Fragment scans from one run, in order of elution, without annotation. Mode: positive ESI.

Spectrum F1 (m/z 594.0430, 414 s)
ProductMz: 133.088,89.061,177.115,247.209,121.066,144.079,451.236,407.208,291.236,495.265,166.094,147.082,188.106,165.094,124.082,221.141,452.237,248.213
intensity: 1.00,0.69,0.55,0.54,0.46,0.43,0.40,0.37,0.30,0.28,0.24,0.22,0.19,0.17,0.16,0.15,0.14,0.13

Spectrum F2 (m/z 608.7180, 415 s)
ProductMz: 605.431,133.088,606.436,89.061,177.115,247.210,121.066,407.209,451.236,144.079,166.092,495.263,291.236,147.083,124.082,221.141,165.094,248.213
intensity: 1.00,0.76,0.61,0.49,0.47,0.43,0.29,0.28,0.27,0.26,0.22,0.22,0.21,0.14,0.13,0.12,0.11,0.10

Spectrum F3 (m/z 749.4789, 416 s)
ProductMz: 749.470,133.090,89.062,247.213,177.118,291.241,746.967,746.461,144.081,121.068,166.096,451.243,747.474,407.216,124.085,165.096,221.146,102.071
intensity: 1.00,0.16,0.09,0.09,0.09,0.07,0.06,0.06,0.04,0.04,0.04,0.04,0.03,0.03,0.03,0.03,0.02,0.02

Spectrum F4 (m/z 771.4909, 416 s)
ProductMz: 771.484,133.090,247.213,177.118,89.062,291.241,768.987,768.475,144.082,769.493,166.096,451.243,121.069,188.109,407.215,165.096,221.146,495.270
intensity: 1.00,0.14,0.08,0.08,0.07,0.07,0.06,0.06,0.05,0.04,0.04,0.04,0.03,0.03,0.03,0.02,0.02,0.02

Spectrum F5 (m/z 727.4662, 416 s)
ProductMz: 727.457,133.090,247.213,177.118,89.063,291.241,724.447,724.953,121.069,144.082,451.243,725.456,407.217,166.096,124.085,165.096,221.145,495.272
intensity: 1.00,0.15,0.09,0.08,0.07,0.07,0.06,0.05,0.04,0.03,0.03,0.03,0.03,0.03,0.03,0.02,0.02,0.02

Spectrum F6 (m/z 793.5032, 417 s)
ProductMz: 793.497,133.090,247.213,177.118,791.003,291.240,89.062,790.490,791.513,144.082,166.095,451.243,407.216,495.272,188.109,121.068,165.095,124.085
intensity: 1.00,0.14,0.09,0.08,0.07,0.07,0.07,0.06,0.05,0.05,0.04,0.04,0.03,0.03,0.03,0.02,0.02,0.02

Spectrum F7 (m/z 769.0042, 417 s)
ProductMz: 133.090,177.118,247.213,291.240,89.063,144.082,166.096,451.244,407.217,165.095,121.068,221.145,495.271,188.110,147.085,87.047,124.085,210.123
intensity: 1.00,0.57,0.56,0.54,0.46,0.27,0.26,0.21,0.19,0.18,0.16,0.16,0.15,0.14,0.11,0.11,0.11,0.11

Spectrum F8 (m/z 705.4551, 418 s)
ProductMz: 705.447,133.091,247.215,702.437,89.063,177.119,702.941,291.243,121.069,144.083,451.245,703.445,166.096,165.097,407.218,365.149,495.273,147.086
intensity: 1.00,0.12,0.08,0.07,0.07,0.06,0.06,0.06,0.03,0.03,0.03,0.03,0.02,0.02,0.02,0.02,0.02,0.02

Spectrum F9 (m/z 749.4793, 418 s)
ProductMz: 749.475,133.091,247.215,177.118,746.465,291.242,746.972,89.063,144.083,166.097,407.218,451.246,747.478,121.069,495.272,188.110,221.146,165.098
intensity: 1.00,0.13,0.07,0.07,0.06,0.06,0.06,0.06,0.04,0.04,0.03,0.03,0.03,0.03,0.02,0.02,0.02,0.02

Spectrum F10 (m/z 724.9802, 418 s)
ProductMz: 133.091,247.215,177.118,89.063,291.243,144.082,166.096,121.069,451.245,407.219,188.110,495.273,147.085,165.097,221.148,124.085,248.218,292.246
intensity: 1.00,0.68,0.54,0.51,0.49,0.30,0.27,0.24,0.24,0.24,0.18,0.18,0.16,0.15,0.15,0.15,0.13,0.11

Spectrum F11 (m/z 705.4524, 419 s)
ProductMz: 705.449,133.091,702.438,247.215,702.944,177.119,89.063,291.243,144.083,121.069,451.246,703.445,365.150,166.097,495.275,407.218,188.111,147.086
intensity: 1.00,0.10,0.07,0.06,0.05,0.05,0.05,0.04,0.03,0.03,0.03,0.03,0.02,0.02,0.02,0.02,0.02,0.02

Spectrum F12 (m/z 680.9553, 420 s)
ProductMz: 133.091,247.216,89.063,177.119,291.243,365.150,144.083,451.248,121.070,166.098,407.219,495.275,165.098,147.086,337.115,124.085,188.111,221.148
intensity: 1.00,0.73,0.59,0.54,0.50,0.40,0.34,0.31,0.31,0.25,0.23,0.22,0.22,0.21,0.17,0.15,0.15,0.14

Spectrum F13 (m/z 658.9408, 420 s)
ProductMz: 133.091,247.215,89.063,177.119,291.243,121.069,144.082,166.096,407.219,451.246,147.086,165.097,495.273,221.147,124.086,188.111,363.192,102.071
intensity: 1.00,0.59,0.51,0.50,0.42,0.34,0.28,0.27,0.23,0.22,0.21,0.20,0.17,0.16,0.16,0.13,0.12,0.12

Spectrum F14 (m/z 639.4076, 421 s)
ProductMz: 639.404,636.396,133.091,636.896,247.215,89.063,177.119,121.069,291.242,637.399,144.083,451.245,407.218,166.096,147.086,495.273,165.097,102.072
intensity: 1.00,0.09,0.08,0.07,0.05,0.05,0.04,0.04,0.03,0.03,0.03,0.03,0.03,0.02,0.02,0.02,0.02,0.01

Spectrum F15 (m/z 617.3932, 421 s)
ProductMz: 617.390,614.381,614.883,133.090,540.024,247.214,89.063,121.069,177.118,291.243,615.383,319.236,407.217,478.005,451.245,558.033,144.083,165.097
intensity: 1.00,0.10,0.07,0.07,0.07,0.05,0.04,0.04,0.04,0.03,0.03,0.03,0.02,0.02,0.02,0.02,0.02,0.02

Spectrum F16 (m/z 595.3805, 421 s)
ProductMz: 595.376,592.368,133.090,592.869,247.214,89.063,121.069,177.118,593.371,291.242,144.082,451.245,147.085,407.217,165.097,166.097,495.273,85.104
intensity: 1.00,0.09,0.07,0.06,0.05,0.04,0.04,0.03,0.03,0.03,0.02,0.02,0.02,0.02,0.02,0.02,0.02,0.01

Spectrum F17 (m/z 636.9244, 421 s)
ProductMz: 133.091,247.214,89.063,177.119,337.116,291.242,121.069,144.082,451.246,407.218,165.097,166.097,147.086,495.272,338.120,188.111,221.147,149.102
intensity: 1.00,0.72,0.60,0.52,0.43,0.42,0.35,0.33,0.29,0.25,0.24,0.24,0.22,0.21,0.19,0.19,0.16,0.16

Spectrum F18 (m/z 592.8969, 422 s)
ProductMz: 133.091,247.214,89.063,177.118,121.069,291.242,451.244,144.082,407.217,147.086,495.274,166.096,165.096,297.251,248.217,149.101,85.104,221.147
intensity: 1.00,0.85,0.72,0.58,0.56,0.47,0.40,0.33,0.29,0.28,0.27,0.26,0.18,0.17,0.17,0.16,0.16,0.15

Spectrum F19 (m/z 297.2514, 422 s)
ProductMz: 169.128,95.089,81.072,109.104,155.148,135.121,170.131,107.089,93.072,121.105,67.057,279.241,153.132,79.056,127.115,123.120,137.136,149.137
intensity: 1.00,0.37,0.27,0.22,0.22,0.15,0.12,0.11,0.11,0.09,0.08,0.08,0.07,0.07,0.06,0.06,0.05,0.05

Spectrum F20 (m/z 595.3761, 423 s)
ProductMz: 595.374,592.365,133.090,592.867,247.213,121.068,177.118,89.063,593.370,144.081,297.250,279.242,291.240,166.096,451.245,407.216,165.097,147.085
intensity: 1.00,0.10,0.08,0.07,0.05,0.04,0.04,0.04,0.03,0.03,0.03,0.02,0.02,0.02,0.02,0.02,0.02,0.02

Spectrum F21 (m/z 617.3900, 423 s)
ProductMz: 617.388,319.234,540.021,320.238,614.381,133.090,478.003,558.033,614.883,89.063,177.118,247.213,393.982,121.069,615.383,455.998,476.008,144.081
intensity: 1.00,0.81,0.19,0.16,0.10,0.08,0.07,0.07,0.06,0.05,0.04,0.04,0.04,0.04,0.04,0.04,0.03,0.03

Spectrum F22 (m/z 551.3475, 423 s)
ProductMz: 551.346,548.338,548.840,133.090,89.062,121.068,549.342,247.212,451.246,177.118,165.096,407.216,495.274,291.243,166.096,144.081,147.086,221.145
intensity: 1.00,0.12,0.08,0.07,0.06,0.05,0.05,0.04,0.04,0.04,0.03,0.02,0.02,0.02,0.02,0.02,0.02,0.02

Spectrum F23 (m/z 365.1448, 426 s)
ProductMz: 365.145,353.212,105.035,243.106,241.222
intensity: 1.00,0.11,0.11,0.08,0.06

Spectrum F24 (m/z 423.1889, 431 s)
ProductMz: 423.189,301.150,420.292,371.221,353.210,421.297,302.154,372.224,105.036,180.995,133.091,335.197,85.104,163.079,274.183,339.230,239.157,354.211
intensity: 1.00,0.33,0.29,0.13,0.07,0.06,0.05,0.02,0.02,0.02,0.02,0.02,0.02,0.02,0.02,0.01,0.01,0.01

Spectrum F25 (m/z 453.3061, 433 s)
ProductMz: 453.306,450.297,450.797,451.300,133.089,89.062,177.116,251.084,85.102,207.063,371.219,241.222,433.341,233.075,161.067,71.088,80.060,147.118
intensity: 1.00,0.39,0.26,0.12,0.10,0.08,0.07,0.04,0.04,0.04,0.03,0.03,0.03,0.03,0.03,0.02,0.02,0.02

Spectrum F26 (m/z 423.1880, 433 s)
ProductMz: 423.188,420.294,301.148,371.220,421.296,353.214,372.226,133.101,89.062,180.993,261.228,274.187,199.007,277.102,302.156,365.153
intensity: 1.00,0.49,0.42,0.31,0.13,0.11,0.07,0.07,0.07,0.07,0.05,0.05,0.04,0.04,0.04,0.04

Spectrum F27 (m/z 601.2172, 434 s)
ProductMz: 601.217,381.103,233.084,479.179,382.107,480.181,133.089,234.087,261.117,599.369,163.078,89.061,421.138,365.145,177.116,105.036,409.134,171.046
intensity: 1.00,0.20,0.19,0.15,0.05,0.04,0.02,0.02,0.02,0.01,0.01,0.01,0.01,0.01,0.01,0.01,0.01,0.01

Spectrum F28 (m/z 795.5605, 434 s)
ProductMz: 795.561,793.541,133.089,177.117
intensity: 1.00,0.01,0.01,0.01

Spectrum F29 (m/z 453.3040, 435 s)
ProductMz: 453.305,450.297,450.799,133.089,89.062,451.298,251.086,177.118,251.064,144.080,85.105,428.279,428.782,277.106,289.169,207.059,73.031,109.107
intensity: 1.00,0.37,0.28,0.10,0.08,0.07,0.04,0.04,0.04,0.03,0.03,0.03,0.03,0.03,0.02,0.02,0.02,0.02

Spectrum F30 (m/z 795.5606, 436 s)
ProductMz: 795.561,133.089,793.539,792.610
intensity: 1.00,0.01,0.01,0.01

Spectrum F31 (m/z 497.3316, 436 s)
ProductMz: 497.331,494.320,494.824,133.090,89.061,495.321,177.117,241.221,85.104,251.087,144.080,377.218,102.072,105.036,494.253,333.190,415.185,433.201
intensity: 1.00,0.12,0.09,0.07,0.06,0.05,0.03,0.03,0.02,0.02,0.02,0.01,0.01,0.01,0.01,0.01,0.01,0.01

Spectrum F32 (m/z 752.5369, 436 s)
ProductMz: 752.537,749.516
intensity: 1.00,0.01

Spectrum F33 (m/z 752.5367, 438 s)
ProductMz: 751.534,752.537
intensity: 1.00,0.38

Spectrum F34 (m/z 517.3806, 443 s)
ProductMz: 517.383,133.090,515.375,177.116,89.061,102.071,144.081,377.224,333.198,514.825
intensity: 1.00,0.02,0.02,0.01,0.01,0.01,0.01,0.01,0.01,0.01

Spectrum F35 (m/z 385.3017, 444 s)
ProductMz: 385.302,251.088,207.058,233.076,277.102,362.243,321.128,362.746,365.154,271.136,145.023,183.083,189.049,205.098,293.150,181.041
intensity: 1.00,0.03,0.03,0.03,0.02,0.02,0.02,0.01,0.01,0.01,0.01,0.01,0.01,0.01,0.01,0.01

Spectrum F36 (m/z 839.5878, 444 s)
ProductMz: 839.588,133.089,177.116,836.635
intensity: 1.00,0.02,0.01,0.01

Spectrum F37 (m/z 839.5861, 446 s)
ProductMz: 839.587,133.089,89.062,177.117,836.643
intensity: 1.00,0.01,0.01,0.01,0.01

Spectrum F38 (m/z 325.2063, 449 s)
ProductMz: 325.207,269.142,249.046,205.020,98.976,167.073,293.072,285.073,222.030,123.044
intensity: 1.00,0.11,0.04,0.03,0.02,0.02,0.02,0.02,0.02,0.02

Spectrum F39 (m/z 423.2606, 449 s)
ProductMz: 180.994,152.999,162.983,199.005,134.987,237.058,181.998,255.069,311.133,154.002,163.986,182.999,171.010,106.992
intensity: 1.00,0.41,0.33,0.15,0.09,0.05,0.04,0.02,0.02,0.01,0.01,0.01,0.01,0.01

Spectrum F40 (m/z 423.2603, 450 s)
ProductMz: 180.994,152.998,162.983,199.005,134.987,181.998,237.058,154.002,255.069,163.987,311.134,171.009,182.998
intensity: 1.00,0.48,0.36,0.16,0.11,0.04,0.04,0.02,0.01,0.01,0.01,0.01,0.01

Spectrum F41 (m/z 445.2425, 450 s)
ProductMz: 443.345,445.243,389.180,315.105,179.072,259.041,333.116,177.033,343.174,390.184
intensity: 1.00,0.12,0.06,0.04,0.04,0.03,0.03,0.01,0.01,0.01

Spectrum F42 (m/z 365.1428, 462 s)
ProductMz: 365.143,243.105,181.045
intensity: 1.00,0.06,0.05

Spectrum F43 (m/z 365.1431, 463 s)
ProductMz: 365.144,319.167,105.036,301.149,299.132,116.986,215.026,243.107
intensity: 1.00,0.08,0.07,0.05,0.03,0.03,0.03,0.03

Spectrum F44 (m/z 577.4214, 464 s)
ProductMz: 575.423,397.354,398.357,577.429,399.361
intensity: 1.00,0.28,0.10,0.07,0.02

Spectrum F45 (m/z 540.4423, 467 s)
ProductMz: 340.328,283.270,540.437,341.332,123.120,102.094,133.088,284.272,366.343,300.297,327.207,89.061,342.335,124.123,177.118,81.071,367.351,84.084
intensity: 1.00,0.31,0.27,0.23,0.18,0.10,0.07,0.06,0.05,0.04,0.04,0.03,0.03,0.03,0.02,0.02,0.02,0.01

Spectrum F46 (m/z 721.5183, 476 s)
ProductMz: 721.518,719.457,337.109,184.075,133.088,718.470,89.061,333.284,338.112,395.370
intensity: 1.00,0.05,0.03,0.03,0.02,0.02,0.02,0.02,0.02,0.01

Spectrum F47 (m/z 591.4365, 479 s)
ProductMz: 411.370,412.373,589.439,413.376,429.381,393.358,591.444,430.386,157.104
intensity: 1.00,0.32,0.18,0.05,0.03,0.03,0.02,0.01,0.01

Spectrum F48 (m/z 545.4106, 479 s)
ProductMz: 545.412,337.111,359.217,121.068,338.114,289.259,543.393,133.086,117.091,193.124,543.336,245.146,411.373,233.084
intensity: 1.00,0.03,0.01,0.01,0.01,0.01,0.01,0.01,0.01,0.01,0.01,0.01,0.01,0.01

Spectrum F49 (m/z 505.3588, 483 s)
ProductMz: 505.359,502.390,503.393,503.342,337.168,165.130,199.100,377.206,501.382,156.078
intensity: 1.00,0.10,0.03,0.03,0.02,0.01,0.01,0.01,0.01,0.01

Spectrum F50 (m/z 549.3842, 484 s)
ProductMz: 549.384,546.415,547.375,547.417,337.112,338.110,421.230,233.083,545.414,546.310,422.233
intensity: 1.00,0.16,0.09,0.06,0.05,0.02,0.01,0.01,0.01,0.01,0.01

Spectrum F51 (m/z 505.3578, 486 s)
ProductMz: 505.358,502.388,503.389,502.300,142.063,501.382,337.158,165.094,156.074
intensity: 1.00,0.45,0.13,0.02,0.02,0.01,0.01,0.01,0.01

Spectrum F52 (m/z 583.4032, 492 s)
ProductMz: 583.402,558.025,580.399,581.390,505.344,267.162,581.431,313.205,133.087,337.112,557.965,183.104,564.387,580.891,389.265,189.115
intensity: 1.00,0.04,0.03,0.02,0.02,0.02,0.02,0.02,0.02,0.01,0.01,0.01,0.01,0.01,0.01,0.01

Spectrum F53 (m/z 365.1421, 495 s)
ProductMz: 365.143,243.106,133.102
intensity: 1.00,0.10,0.05

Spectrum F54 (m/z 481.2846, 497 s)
ProductMz: 481.283,479.267,479.362,425.224,207.104,423.210,138.093,93.074,367.138
intensity: 1.00,0.16,0.10,0.08,0.07,0.06,0.04,0.04,0.04

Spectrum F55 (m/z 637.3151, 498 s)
ProductMz: 581.251,637.315,393.093,582.255,525.189,337.029,526.191,147.119,394.096,583.256,469.126,239.051,338.031,295.114,449.156,527.194,189.167,470.130
intensity: 1.00,0.41,0.35,0.33,0.32,0.26,0.09,0.07,0.06,0.06,0.06,0.04,0.03,0.02,0.02,0.02,0.02,0.02

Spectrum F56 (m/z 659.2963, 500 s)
ProductMz: 659.297,657.463,639.321,657.378,656.460,582.257,583.262,496.446,497.440,640.312
intensity: 1.00,0.11,0.02,0.01,0.01,0.01,0.01,0.01,0.01,0.01

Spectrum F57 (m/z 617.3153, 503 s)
ProductMz: 617.317,540.013,558.025,477.995,315.102,269.140,476.000,393.975,455.997,561.251,389.176,259.039,615.437,415.977,331.957,413.983,317.176,543.243
intensity: 1.00,0.85,0.29,0.29,0.28,0.24,0.17,0.16,0.14,0.13,0.13,0.12,0.12,0.10,0.10,0.08,0.08,0.08

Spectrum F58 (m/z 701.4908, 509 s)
ProductMz: 701.490,310.289,699.500,309.283,699.458,311.292,542.443,184.076,133.090,698.513,337.111,698.415,261.115
intensity: 1.00,0.02,0.01,0.01,0.01,0.01,0.01,0.01,0.01,0.01,0.01,0.01,0.01

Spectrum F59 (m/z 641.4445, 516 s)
ProductMz: 641.444,639.444,117.093,325.202,175.134,303.144,337.108,505.343,447.302,305.163,371.238,389.255,227.131,621.428,455.345,233.179,563.385,326.208
intensity: 1.00,0.03,0.03,0.03,0.03,0.02,0.02,0.02,0.02,0.02,0.02,0.01,0.01,0.01,0.01,0.01,0.01,0.01

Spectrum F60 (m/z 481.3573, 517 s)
ProductMz: 481.357,479.327,189.116,478.367,153.095,97.100,95.086
intensity: 1.00,0.08,0.05,0.05,0.04,0.04,0.04

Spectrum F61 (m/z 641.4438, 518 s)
ProductMz: 641.445,303.147,175.136,117.093,505.334,325.202,621.423,337.107,563.386,447.301,639.413,157.103,149.060,389.258,331.216,638.444,133.089,371.247
intensity: 1.00,0.03,0.02,0.02,0.02,0.02,0.02,0.02,0.02,0.02,0.01,0.01,0.01,0.01,0.01,0.01,0.01,0.01

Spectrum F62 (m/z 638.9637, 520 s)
ProductMz: 337.110,175.136,325.206,637.433,635.496,571.403,389.257,313.204,117.094,505.342,636.491,157.127,635.433,115.074,637.365,447.302,563.397,106.051
intensity: 1.00,0.80,0.76,0.74,0.73,0.71,0.69,0.55,0.54,0.52,0.50,0.46,0.45,0.45,0.45,0.37,0.36,0.33

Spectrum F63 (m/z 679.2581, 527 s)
ProductMz: 365.142,337.110,366.143,338.113,498.463,677.459,677.404,676.449,367.148,676.954,243.101,499.457,199.136,132.106,516.458,498.416,121.100,114.093
intensity: 1.00,0.45,0.25,0.12,0.08,0.07,0.05,0.04,0.04,0.03,0.03,0.03,0.03,0.02,0.02,0.02,0.01,0.01

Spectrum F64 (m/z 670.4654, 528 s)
ProductMz: 670.465,667.518,668.526,667.447,175.134,389.256,117.091,621.423,563.381,447.297,233.178,505.331,255.163,313.211,512.440
intensity: 1.00,0.04,0.03,0.03,0.03,0.03,0.02,0.02,0.02,0.02,0.01,0.01,0.01,0.01,0.01

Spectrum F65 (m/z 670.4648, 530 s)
ProductMz: 670.465,447.299,667.517,175.133,505.340,563.382,117.092,389.254,621.426,668.525,186.128,667.472,157.107,331.212,407.207,667.416,313.202,233.177
intensity: 1.00,0.03,0.03,0.02,0.02,0.02,0.02,0.02,0.02,0.01,0.01,0.01,0.01,0.01,0.01,0.01,0.01,0.01

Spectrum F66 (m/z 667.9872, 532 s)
ProductMz: 175.134,117.093,665.502,115.077,447.298,389.258,186.126,563.384,505.347,313.202,621.421,407.209,371.255,215.148,665.394,666.471,157.126,331.219
intensity: 1.00,0.79,0.68,0.66,0.62,0.61,0.59,0.49,0.48,0.46,0.43,0.39,0.28,0.28,0.28,0.27,0.26,0.25

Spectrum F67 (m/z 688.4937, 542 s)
ProductMz: 117.093,447.300,175.134,505.342,563.382,389.257,621.425,233.178,679.468,115.077,157.125,99.082,331.213,157.107,686.456,371.242,685.530,313.198
intensity: 1.00,0.78,0.62,0.61,0.50,0.49,0.49,0.38,0.36,0.31,0.28,0.28,0.26,0.25,0.24,0.18,0.18,0.18

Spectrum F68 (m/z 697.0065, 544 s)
ProductMz: 693.464,694.469,117.092,505.343,389.256,175.135,695.468,447.296,157.105,186.126,233.179,563.380,313.206,621.421,679.462,371.248,115.075,331.212
intensity: 1.00,0.91,0.64,0.55,0.55,0.53,0.45,0.44,0.38,0.37,0.32,0.30,0.23,0.23,0.23,0.20,0.17,0.17

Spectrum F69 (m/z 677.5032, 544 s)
ProductMz: 365.140,337.109,366.144,117.093,338.112,175.136,675.465,674.496,157.123,87.047,233.175,99.083,115.077,108.087,137.108,675.389,133.086,367.265
intensity: 1.00,0.48,0.18,0.09,0.07,0.05,0.05,0.04,0.04,0.04,0.04,0.03,0.03,0.03,0.02,0.02,0.01,0.01

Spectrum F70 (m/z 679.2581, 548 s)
ProductMz: 365.140,337.108,366.145,338.111,677.453,677.408,117.092,115.076,676.459,108.088,367.146,175.134,365.053,321.061,133.086,243.106,419.251,87.046
intensity: 1.00,0.52,0.26,0.12,0.11,0.05,0.04,0.03,0.03,0.02,0.02,0.02,0.02,0.02,0.02,0.02,0.02,0.02

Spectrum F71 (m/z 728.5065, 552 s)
ProductMz: 728.506,725.491,724.972,725.843,505.342,447.297,117.093,726.177,175.135,563.381,389.257,726.503,725.976,157.107,313.201,621.426,679.466,564.392
intensity: 1.00,0.09,0.06,0.05,0.03,0.03,0.03,0.03,0.03,0.02,0.02,0.02,0.02,0.02,0.02,0.02,0.02,0.01

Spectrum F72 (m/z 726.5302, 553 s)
ProductMz: 724.476,724.975,723.400,117.092,724.406,505.342,447.296,389.255,175.135,563.385,621.424,679.468,233.178,157.107,186.130,622.428,371.246,313.199
intensity: 1.00,0.69,0.68,0.66,0.43,0.35,0.33,0.32,0.31,0.27,0.26,0.23,0.23,0.17,0.16,0.15,0.14,0.14

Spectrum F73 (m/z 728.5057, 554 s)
ProductMz: 728.506,725.498,389.256,505.338,726.175,447.298,725.840,117.093,724.973,563.382,175.134,621.426,157.108,679.469,233.178,186.127,564.384,331.213
intensity: 1.00,0.04,0.04,0.03,0.03,0.03,0.03,0.03,0.03,0.02,0.02,0.02,0.02,0.02,0.02,0.02,0.01,0.01

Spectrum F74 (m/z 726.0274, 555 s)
ProductMz: 723.401,447.298,117.093,724.472,389.257,505.339,621.425,563.379,175.135,724.401,679.462,186.127,157.105,233.178,331.214,99.081,157.126,503.322
intensity: 1.00,0.73,0.67,0.67,0.63,0.61,0.54,0.47,0.43,0.42,0.36,0.36,0.32,0.32,0.29,0.24,0.21,0.18

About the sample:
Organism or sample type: Homo sapiens
Mass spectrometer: maXis
Preparation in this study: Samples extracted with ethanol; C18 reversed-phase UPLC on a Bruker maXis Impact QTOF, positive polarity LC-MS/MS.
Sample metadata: clinical group: healthy late preterm infant; material: feces; method: C18 RP-UPLC maXis Impact positive mode
